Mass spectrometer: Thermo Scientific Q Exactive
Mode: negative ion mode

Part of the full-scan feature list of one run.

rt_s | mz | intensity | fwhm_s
733 | 239.077 | 3.4e5 | 32
733 | 143.023 | 3.2e5 | 45
733 | 118.000 | 2.2e5 | 4
733 | 156.027 | 1.6e5 | 26
733 | 247.101 | 8.9e5 | 30
733 | 220.947 | 7.0e5 | 3
733 | 92.006 | 5.2e5 | 3
733 | 222.942 | 2.3e5 | 2
733 | 247.946 | 2.0e5 | 8
733 | 105.003 | 1.9e5 | 4
733 | 166.997 | 1.7e5 | 4
733 | 121.032 | 1.2e5 | 30
733 | 74.999 | 8.9e5 | 5
733 | 165.019 | 5.5e5 | 10
733 | 71.013 | 1.8e5 | 13
733 | 248.194 | 1.7e5 | 11
733 | 479.259 | 1.2e5 | 26
734 | 223.056 | 7.9e5 | 15
734 | 94.038 | 2.6e5 | 32
734 | 129.092 | 2.1e5 | 88
734 | 92.062 | 5.2e5 | 2
734 | 74.044 | 3.0e5 | 2
734 | 74.003 | 2.4e5 | 2
734 | 118.081 | 2.2e5 | 8
734 | 123.091 | 2.0e5 | 11
734 | 105.072 | 1.8e5 | 3
734 | 130.041 | 1.3e5 | 2
734 | 184.153 | 1.2e5 | 8
735 | 215.033 | 4.6e5 | 39
735 | 92.007 | 4.2e5 | 1
735 | 243.090 | 2.0e5 | 29
736 | 143.107 | 3.8e5 | 20
736 | 116.035 | 1.3e5 | 3
736 | 120.045 | 1.2e5 | 13
736 | 165.040 | 3.4e5 | 26
736 | 117.033 | 2.1e5 | 13
736 | 244.977 | 3.7e5 | 6
736 | 118.001 | 1.7e5 | 5
736 | 123.005 | 1.6e5 | 13
737 | 89.024 | 8.3e5 | 4
737 | 73.020 | 6.9e5 | 4
737 | 92.006 | 5.0e5 | 3
737 | 115.040 | 5.7e5 | 4
737 | 431.180 | 3.2e5 | 23
737 | 245.216 | 3.0e5 | 3
737 | 89.015 | 1.4e5 | 27
737 | 135.048 | 2.9e5 | 31
737 | 156.027 | 1.8e5 | 3
737 | 123.093 | 1.7e5 | 8
738 | 94.980 | 6.4e5 | 3
738 | 232.077 | 1.6e5 | 28
738 | 104.034 | 6.9e5 | 34
738 | 74.003 | 2.6e5 | 5
738 | 102.046 | 2.2e5 | 28
738 | 131.044 | 7.9e5 | 4
738 | 159.030 | 7.2e5 | 10
738 | 128.035 | 7.0e5 | 9
738 | 211.072 | 1.2e5 | 16
739 | 125.018 | 3.4e5 | 3
739 | 267.079 | 2.9e5 | 42
739 | 160.842 | 1.2e5 | 5
739 | 73.020 | 5.9e5 | 9
740 | 134.047 | 3.3e5 | 1
740 | 77.015 | 2.0e5 | 23
740 | 220.945 | 4.6e5 | 5
740 | 89.024 | 7.3e5 | 2
740 | 92.063 | 4.5e5 | 10
740 | 76.039 | 3.8e5 | 8
740 | 414.164 | 2.0e5 | 13
740 | 127.076 | 1.7e5 | 36
741 | 131.035 | 2.7e5 | 21
741 | 152.046 | 1.6e5 | 19
741 | 131.090 | 4.4e5 | 6
741 | 135.045 | 2.5e5 | 168
742 | 153.059 | 1.7e5 | 8
742 | 212.068 | 2.7e5 | 37
742 | 290.088 | 2.0e5 | 8
742 | 73.029 | 4.7e5 | 5
742 | 105.004 | 1.6e5 | 5
742 | 166.997 | 1.5e5 | 13
742 | 183.060 | 2.9e5 | 29
743 | 173.082 | 1.6e5 | 7
743 | 158.082 | 1.3e5 | 38
743 | 223.020 | 1.2e5 | 18
743 | 131.044 | 5.7e5 | 3
743 | 228.081 | 4.6e5 | 18
743 | 243.081 | 1.9e5 | 27
743 | 219.037 | 1.8e5 | 25
743 | 89.024 | 7.1e5 | 2
743 | 105.073 | 1.6e5 | 11
743 | 167.136 | 1.4e5 | 10
743 | 108.029 | 1.2e5 | 30
744 | 152.046 | 1.5e5 | 3
744 | 125.018 | 6.1e5 | 19
744 | 156.027 | 1.7e5 | 3
745 | 76.039 | 3.3e5 | 4
745 | 114.056 | 3.6e5 | 27
746 | 265.082 | 7.6e5 | 7
746 | 227.086 | 5.0e5 | 55
746 | 131.090 | 4.3e5 | 4
746 | 98.007 | 3.0e5 | 20
746 | 152.046 | 1.3e5 | 12
747 | 119.035 | 1.5e5 | 17
747 | 156.027 | 1.2e5 | 3
747 | 248.196 | 1.3e5 | 8
747 | 223.156 | 1.2e5 | 6
748 | 200.020 | 8.4e5 | 7
748 | 184.997 | 5.9e5 | 2
748 | 92.007 | 2.1e5 | 2
748 | 389.290 | 1.6e5 | 85
748 | 131.090 | 4.0e5 | 104
748 | 247.949 | 1.2e5 | 2
748 | 134.047 | 3.7e5 | 9
748 | 76.039 | 2.5e5 | 10
748 | 156.030 | 1.9e5 | 7
749 | 112.040 | 2.1e5 | 7
749 | 92.063 | 1.7e5 | 2
750 | 207.051 | 1.6e5 | 9
750 | 221.156 | 2.4e5 | 2
751 | 223.056 | 3.0e5 | 4
751 | 184.997 | 2.8e5 | 3
752 | 115.076 | 2.9e5 | 71
752 | 185.157 | 3.6e5 | 4
752 | 376.066 | 1.2e5 | 9
754 | 116.972 | 2.5e5 | 63
754 | 185.155 | 2.0e5 | 3
754 | 253.086 | 1.7e5 | 8
754 | 92.928 | 1.2e5 | 15
756 | 119.947 | 2.7e5 | 16
756 | 362.102 | 2.0e5 | 7
759 | 102.056 | 5.5e5 | 29
759 | 224.023 | 4.8e5 | 9
760 | 261.067 | 1.8e5 | 19
762 | 246.056 | 1.3e5 | 18
764 | 94.980 | 9.2e5 | 87
764 | 259.129 | 4.8e5 | 16
764 | 254.015 | 1.2e5 | 38
764 | 136.051 | 3.8e5 | 2
764 | 327.046 | 2.1e5 | 8
765 | 330.020 | 3.3e5 | 9
765 | 247.047 | 1.7e5 | 8
765 | 152.986 | 1.6e5 | 8
765 | 303.002 | 1.6e5 | 10
765 | 513.075 | 1.2e5 | 7
766 | 304.061 | 2.7e5 | 16
766 | 220.028 | 1.5e5 | 7
766 | 491.093 | 1.5e5 | 5
767 | 136.051 | 3.4e5 | 37
768 | 145.069 | 2.2e5 | 5
769 | 320.073 | 1.8e5 | 7
769 | 265.083 | 7.5e5 | 9
771 | 159.030 | 7.4e5 | 11
771 | 229.991 | 3.9e5 | 11
771 | 332.992 | 1.3e5 | 7
771 | 251.973 | 1.2e5 | 10
772 | 166.996 | 2.5e5 | 11
772 | 290.088 | 1.9e5 | 9
772 | 101.061 | 2.9e5 | 21
774 | 225.012 | 1.5e5 | 8
774 | 269.002 | 6.3e5 | 8
774 | 145.070 | 2.4e5 | 4
777 | 309.040 | 2.6e5 | 9
777 | 376.066 | 2.0e5 | 7
777 | 112.985 | 1.2e5 | 75
778 | 235.953 | 4.4e5 | 29
778 | 243.092 | 1.3e5 | 9
778 | 124.010 | 1.3e5 | 10
779 | 156.023 | 1.2e5 | 9
779 | 362.102 | 1.6e5 | 9
780 | 99.006 | 2.6e5 | 62
781 | 212.067 | 2.1e5 | 9
781 | 131.046 | 1.6e5 | 6
781 | 172.958 | 1.2e5 | 40
782 | 140.963 | 1.2e5 | 28
784 | 105.989 | 1.0e6 | 72
784 | 224.023 | 5.1e5 | 8
784 | 278.000 | 4.8e5 | 17
784 | 320.047 | 2.1e5 | 17
784 | 190.015 | 1.6e5 | 18
784 | 359.125 | 1.3e5 | 11
784 | 192.990 | 1.3e5 | 10
786 | 83.025 | 7.6e5 | 74
786 | 253.086 | 5.1e5 | 9
786 | 152.986 | 1.6e5 | 9
790 | 229.991 | 4.5e5 | 14
790 | 144.959 | 4.0e5 | 7
790 | 145.071 | 4.0e5 | 9
790 | 227.936 | 1.8e5 | 10
790 | 313.018 | 1.4e5 | 8
790 | 175.047 | 1.3e5 | 9
791 | 269.002 | 4.8e5 | 10
791 | 332.992 | 3.0e5 | 6
791 | 78.035 | 2.1e5 | 8
793 | 159.066 | 1.4e5 | 14
794 | 134.894 | 5.9e5 | 63
794 | 277.049 | 2.2e5 | 9
794 | 110.008 | 1.2e5 | 19
796 | 249.052 | 3.2e5 | 9
796 | 114.964 | 2.4e5 | 8
796 | 153.981 | 1.8e5 | 11
